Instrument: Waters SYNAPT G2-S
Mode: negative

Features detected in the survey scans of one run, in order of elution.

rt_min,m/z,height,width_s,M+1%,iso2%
10.77,283.265,5.0e2,1,-,-
10.78,218.007,1.9e2,3,-,-
10.79,141.020,3.4e2,5,-,-
10.80,172.961,2.6e2,2,-,-
10.85,154.950,2.1e2,2,-,-
10.86,515.282,2.8e2,4,-,-
10.87,141.020,2.9e2,1,-,-
10.87,82.957,2.9e2,2,-,-
10.88,515.278,2.2e2,4,-,-
10.88,218.008,2.0e2,2,-,-
10.93,255.233,3.7e2,2,-,-
10.97,232.926,2.3e2,1,-,-
10.98,154.950,2.3e2,3,-,-
10.98,82.958,2.5e2,1,-,-
10.99,515.281,3.4e2,1,-,-
11.00,283.260,1.9e2,2,-,-
11.01,141.020,3.3e2,2,-,-
11.02,82.958,2.1e2,2,-,-
11.02,514.279,2.8e2,3,-,-
11.12,154.949,1.9e2,1,-,-
11.15,284.267,2.6e2,1,-,-
11.23,255.234,5.1e2,2,-,-
11.23,283.264,1.1e3,5,-,-
11.29,116.975,2.1e2,2,-,-
11.32,283.261,2.9e2,1,-,-
11.33,223.028,2.2e2,1,-,-
11.37,172.960,2.5e2,4,-,-
11.39,154.950,2.5e2,4,-,-
11.40,218.007,2.2e2,1,-,-
11.40,232.926,1.9e2,2,-,-
11.42,141.019,2.8e2,2,-,-
11.43,218.008,2.1e2,2,-,-
11.50,141.020,4.2e2,5,-,-
11.51,283.263,5.4e2,2,-,-
11.53,255.234,3.2e2,11,-,-
11.55,232.925,2.1e2,2,-,-
11.62,255.232,2.4e2,2,-,-
11.66,255.231,2.9e2,2,-,-
11.66,255.235,2.3e2,3,-,-
11.69,255.232,2.7e2,1,-,-
